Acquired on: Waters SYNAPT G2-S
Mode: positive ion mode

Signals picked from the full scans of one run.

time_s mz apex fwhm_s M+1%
274 301.060 1.7e2 9 -
274 248.851 8.1e1 3 -
274 111.087 1.4e2 4 -
274 96.967 1.0e2 6 -
274 179.054 9.7e1 4 -
276 193.923 4.0e2 6 -
276 124.950 2.0e2 5 -
276 125.980 1.8e2 8 -
276 113.935 1.6e2 8 -
276 170.087 1.1e2 5 -
277 141.929 1.5e2 5 -
277 143.032 7.9e1 4 -
277 191.931 4.6e2 5 -
277 218.096 2.1e2 3 -
277 175.912 1.4e2 6 -
277 130.059 1.1e2 8 -
277 236.926 4.4e2 1 -
277 217.849 2.6e2 8 -
277 145.923 1.9e2 9 -
277 218.856 1.6e2 10 -
277 138.965 1.6e2 4 -
277 70.939 1.2e2 6 -
277 136.915 9.1e1 4 -
277 348.869 8.8e1 1 -
277 137.957 3.2e2 4 -
277 140.062 1.0e2 3 -
277 186.892 8.6e1 2 -
277 156.956 3.4e2 5 -
277 268.899 2.3e2 3 -
277 181.977 1.9e2 2 -
277 195.113 1.9e2 5 -
277 269.899 9.4e1 2 -
277 102.009 4.9e2 1 -
277 115.959 2.4e2 3 -
277 202.886 1.2e2 3 -
277 201.854 1.1e2 6 -
278 156.034 2.5e2 11 -
278 166.953 1.1e2 2 -
278 357.827 1.1e2 4 -
278 241.872 3.5e2 3 -
278 246.851 2.9e2 2 -
278 176.975 1.6e2 4 -
278 126.967 1.2e2 3 -
278 197.118 1.1e2 3 -
279 218.917 4.4e2 3 -
279 184.879 2.1e2 3 -
279 258.871 1.9e2 2 -
279 428.014 1.3e2 2 -
279 177.120 1.2e2 9 -
279 101.960 9.1e1 6 -
279 214.907 5.2e2 3 -
279 114.966 3.1e2 6 -
279 163.031 1.3e2 3 -
279 295.823 1.3e2 3 -
279 262.846 1.3e2 2 -
279 71.926 1.2e2 12 -
279 188.928 1.2e2 4 -
279 136.925 5.3e2 3 -
279 138.965 1.6e2 2 -
279 152.048 1.0e2 3 -
279 207.973 9.8e1 2 -
279 133.920 8.1e1 3 -
280 181.916 1.1e2 9 -
280 131.926 9.1e1 2 -
280 209.969 2.0e2 2 -
280 137.960 1.9e2 2 -
280 161.089 1.6e2 4 -
280 145.029 1.6e2 3 -
280 199.171 1.5e2 2 -
280 110.956 1.4e2 4 -
280 185.915 1.1e2 3 -
280 138.956 2.8e2 4 -
280 128.964 1.7e2 2 -
280 97.957 1.5e2 1 -
280 135.986 1.3e2 7 -
280 217.852 1.2e2 4 -
280 88.978 1.2e2 5 -
280 80.941 8.2e1 2 -
281 111.963 3.3e2 5 -
281 347.801 1.3e2 5 -
281 103.950 1.2e2 3 -
281 196.902 1.1e2 5 -
281 165.974 7.5e1 1 -
281 195.918 6.2e1 2 -
281 186.947 1.2e2 3 -
281 210.922 1.1e2 3 -
281 193.906 9.9e1 2 -
281 223.892 9.7e1 2 -
281 140.954 1.7e2 4 -
282 136.055 3.7e2 3 -
282 230.881 3.6e2 2 -
282 114.961 2.5e2 4 -
282 156.037 2.4e2 2 -
282 130.002 2.2e2 2 -
282 200.136 1.8e2 2 -
282 167.909 3.7e2 2 -
282 275.876 2.1e2 4 -
282 234.850 1.7e2 3 -
282 233.070 1.3e2 2 -
282 144.073 1.2e2 2 -
283 183.103 2.7e2 3 -
283 98.967 2.2e2 2 -
283 247.880 1.8e2 11 -
283 192.930 1.5e2 3 -
283 122.090 1.2e2 2 -
283 131.923 2.1e2 2 -
283 301.058 2.0e2 3 -
283 260.925 2.0e2 1 -
283 152.895 1.7e2 2 -
283 263.853 1.5e2 2 -
283 145.948 1.3e2 6 -
283 197.898 6.4e1 1 -
283 108.957 2.7e2 3 -
283 130.060 2.4e2 2 -
283 141.977 1.8e2 4 -
283 210.924 1.3e2 2 -
283 176.975 1.3e2 2 -
283 347.800 7.7e1 2 -
283 102.008 5.2e2 6 -
283 138.965 1.6e2 2 -
283 319.937 1.6e2 2 -
283 161.005 1.5e2 1 -
283 140.062 1.5e2 4 -
283 157.995 2.9e2 1 -
283 150.906 1.5e2 2 -
283 392.799 1.2e2 2 -
283 115.001 9.5e1 2 -
283 136.915 1.1e2 3 -
284 156.956 3.9e2 1 -
284 111.963 2.5e2 7 -
284 149.015 2.3e2 2 -
284 71.926 1.6e2 2 -
284 197.118 1.5e2 1 -
284 200.134 1.5e2 1 -
284 87.940 1.2e2 2 -
284 213.877 2.3e2 3 -
284 109.964 1.2e2 4 -
284 133.920 8.8e1 2 -
284 166.950 1.9e2 3 -
284 175.913 1.5e2 2 -
284 177.950 1.4e2 2 -
284 217.847 1.3e2 5 -
284 112.046 1.3e2 4 -
285 125.981 2.9e2 1 -
285 114.966 1.7e2 5 -
285 624.606 1.7e2 2 -
285 193.907 1.0e2 1 -
285 186.891 8.0e1 2 -
285 167.909 4.6e2 3 -
285 101.960 1.7e2 1 -
285 144.074 1.6e2 2 -
285 229.129 1.0e2 6 -
285 103.951 1.0e2 5 -
285 218.919 2.8e2 3 -
285 118.081 1.9e2 3 -
285 70.939 1.2e2 2 -
285 113.936 1.1e2 3 -
285 347.804 1.0e2 2 -
286 161.088 1.4e2 5 -
286 131.075 1.0e2 2 -
286 309.921 7.7e1 2 -
286 104.004 3.7e2 10 -
286 137.957 3.2e2 4 -
286 185.914 2.3e2 3 -
286 136.915 8.9e1 1 -
286 241.871 3.1e2 8 -
286 262.846 2.6e2 3 -
286 165.905 1.3e2 4 -
286 122.090 9.4e1 2 -
286 112.962 9.3e1 4 -
286 209.971 1.6e2 5 -
286 114.964 1.3e2 1 -
286 293.096 6.3e1 4 -
287 247.882 3.1e2 3 -
287 307.844 1.7e2 4 -
287 152.048 1.5e2 8 -
287 169.898 1.8e2 9 -
287 143.951 1.7e2 5 -
287 301.063 1.4e2 5 -
287 80.941 7.3e1 4 -
287 116.923 7.3e1 4 -
287 142.954 1.8e2 5 -
287 207.975 1.6e2 4 -
289 136.055 2.6e2 5 -
289 184.876 2.1e2 5 -
289 166.951 1.5e2 5 -
289 303.868 9.0e1 5 -
289 413.245 1.5e2 4 -
289 150.907 1.4e2 6 -
290 233.067 2.8e2 3 -
290 140.061 1.6e2 2 -
290 290.845 1.0e2 2 -
290 99.964 2.4e2 2 -
290 261.117 1.9e2 3 -
290 217.850 1.6e2 4 -
290 234.851 1.5e2 4 -
290 187.915 1.5e2 1 -
290 138.983 1.3e2 5 -
290 279.852 1.2e2 5 -
290 138.964 1.2e2 3 -
290 219.042 3.3e2 1 -
290 347.799 1.6e2 8 -
290 130.002 1.4e2 10 -
290 262.843 1.4e2 4 -
290 260.925 1.4e2 2 -
290 428.021 8.3e1 2 -
290 193.920 4.1e2 19 -
290 168.945 1.3e2 6 -
290 181.917 8.3e1 2 -
290 232.883 7.8e1 2 -
290 230.881 2.2e2 2 -
290 197.119 1.7e2 3 -
290 125.102 1.4e2 7 -
290 141.928 1.4e2 3 -
291 218.917 3.7e2 8 -
291 217.847 2.5e2 1 -
291 301.057 1.6e2 2 -
291 98.979 1.6e2 3 -
291 234.856 1.6e2 3 -
291 157.995 1.0e2 1 -
291 118.081 1.7e2 4 -
291 97.956 1.5e2 5 -
291 139.957 2.2e2 6 -
291 145.922 2.2e2 1 -
291 128.965 1.4e2 3 -
291 156.035 2.7e2 8 -
291 124.950 2.1e2 1 -
291 429.225 2.1e2 3 -
291 74.934 1.4e2 2 -
291 191.922 1.1e2 2 -
291 194.108 4.8e2 14 -
291 223.898 2.2e2 4 -
291 179.982 2.1e2 6 -
291 219.885 1.2e2 4 -
291 103.951 1.1e2 2 -
292 71.926 2.3e2 3 -
292 143.952 1.6e2 5 -
292 262.842 1.5e2 2 -
292 177.117 1.1e2 4 -
292 189.926 9.4e1 2 -
292 155.967 9.1e1 4 -
292 115.958 3.0e2 6 -
292 173.041 2.3e2 3 -
292 166.950 2.0e2 3 -
292 189.933 1.1e2 2 -
292 303.868 7.9e1 3 -
293 161.004 2.4e2 2 -
293 117.953 1.9e2 2 -
293 357.825 8.4e1 3 -
293 290.847 7.1e1 1 -
293 131.924 3.8e2 1 -
293 125.102 1.9e2 3 -
293 429.216 1.1e2 3 -
293 159.957 9.7e1 2 -
293 111.963 2.9e2 3 -
293 89.056 1.2e2 2 -
293 218.918 4.3e2 1 -
293 136.056 3.8e2 5 -
293 116.970 3.1e2 6 -
293 200.136 1.1e2 2 -
293 91.050 7.1e1 3 -
294 195.113 2.9e2 6 -
294 149.017 2.8e2 4 -
294 144.976 1.1e2 2 -
294 140.954 2.0e2 3 -
294 114.962 1.9e2 1 -
294 87.940 1.6e2 3 -
294 138.049 1.6e2 2 -
294 137.958 2.8e2 4 -
294 125.981 2.3e2 3 -
294 199.171 1.2e2 2 -
294 262.846 1.0e2 5 -
294 141.104 9.6e1 2 -
294 104.004 4.9e2 11 -
294 214.907 4.1e2 4 -
294 331.828 2.0e2 2 -
294 173.039 1.1e2 2 -
294 233.057 9.2e1 3 -
294 88.977 9.0e1 2 -
295 268.897 3.5e2 2 -
295 241.872 3.0e2 2 -
295 223.895 1.9e2 4 -
295 157.995 1.0e2 4 -
295 173.070 4.2e2 6 -
295 233.067 2.3e2 3 -
295 196.902 1.2e2 4 -
295 246.849 2.9e2 4 -
295 97.958 1.7e2 3 -
295 128.964 1.3e2 2 -
295 151.918 7.2e1 3 -
296 181.101 1.8e2 1 -
296 275.875 1.3e2 3 -
296 102.950 1.2e2 3 -
296 191.932 3.7e2 5 -
296 171.141 2.3e2 4 -
296 130.002 1.5e2 4 -
296 191.930 4.8e2 3 -
296 181.978 2.0e2 4 -
296 187.086 1.5e2 3 -
296 185.915 1.5e2 6 -
296 154.983 1.5e2 5 -
296 202.886 1.1e2 3 -
296 152.050 2.6e2 3 -
296 170.088 1.1e2 1 -
296 125.959 1.0e2 2 -
296 143.033 8.2e1 2 -
297 301.061 2.2e2 3 -
297 113.935 1.4e2 2 -
297 134.936 1.4e2 2 -
297 230.878 4.0e2 3 -
297 187.914 1.8e2 3 -
297 209.935 1.6e2 2 -
297 124.950 1.5e2 2 -
297 183.917 1.2e2 2 -
297 194.944 8.4e1 2 -
297 100.952 4.0e2 5 -
297 122.055 9.8e1 5 -
297 219.887 8.8e1 2 -
298 149.900 1.8e2 3 -
298 192.929 1.3e2 2 -
298 117.954 1.1e2 3 -
298 141.976 3.6e2 4 -
298 121.965 1.8e2 2 -
298 184.915 1.5e2 2 -
298 279.848 1.2e2 3 -
298 112.047 9.5e1 3 -
298 209.973 1.8e2 2 -
298 98.968 7.6e1 2 -
299 218.098 3.0e2 1 -
299 173.040 2.0e2 12 -
299 100.928 1.7e2 1 -
299 142.951 1.4e2 4 -
299 71.937 6.5e1 5 -
299 268.897 4.0e2 3 -
299 201.877 3.1e2 5 -
299 187.085 1.9e2 4 -
299 245.883 1.4e2 4 -
299 165.974 1.2e2 1 -
299 109.964 1.2e2 6 -
299 142.955 8.5e1 2 -
299 182.953 2.9e2 3 -
299 197.119 2.2e2 10 -
299 145.029 2.0e2 3 -
299 219.887 2.0e2 1 -
299 139.958 1.4e2 6 -
299 216.088 7.1e1 4 -
299 262.844 2.1e2 1 -
299 110.956 1.8e2 1 -
299 170.090 8.5e1 4 -
300 191.935 2.9e2 2 -
300 301.063 2.0e2 1 -
300 138.965 1.5e2 11 -
300 279.852 1.9e2 5 -
300 193.905 1.5e2 7 -
300 199.172 1.2e2 5 -
300 173.860 1.2e2 1 -
300 140.063 1.6e2 6 -
300 275.872 1.1e2 3 -
300 144.074 3.0e2 5 -
300 114.964 2.1e2 5 -
300 168.947 1.4e2 4 -
300 202.885 1.2e2 4 -
300 413.244 1.0e2 4 -
300 296.891 1.0e2 4 -
300 98.979 9.8e1 5 -
302 186.916 1.4e2 6 -
302 185.917 8.9e1 5 -
303 108.956 2.5e2 7 -
303 275.879 1.5e2 7 -
303 117.953 1.3e2 4 -
303 140.956 1.1e2 4 -
303 214.904 2.5e2 2 -
303 187.915 2.4e2 2 -
303 186.946 1.4e2 2 -
303 184.876 2.9e2 8 -
303 143.952 1.6e2 5 -
303 195.115 1.1e2 5 -
303 171.141 3.7e2 2 -
303 95.969 1.9e2 18 -
303 234.850 1.5e2 5 -
303 92.963 1.1e2 7 -
303 410.001 1.0e2 2 -
304 173.070 3.4e2 3 -
304 217.849 1.9e2 5 -
304 247.878 1.9e2 4 -
304 166.952 1.3e2 1 -
304 193.921 3.8e2 5 -
304 183.103 2.4e2 1 -
304 301.061 2.1e2 10 -
304 161.004 2.1e2 6 -
304 196.902 1.5e2 2 -
304 197.905 1.0e2 1 -
304 140.954 9.9e1 2 -
304 191.926 2.5e2 5 -
304 262.843 1.5e2 3 -
305 184.875 3.8e2 1 -
305 114.960 2.0e2 6 -
305 177.120 1.6e2 4 -
305 150.907 1.2e2 6 -
305 112.046 1.0e2 2 -
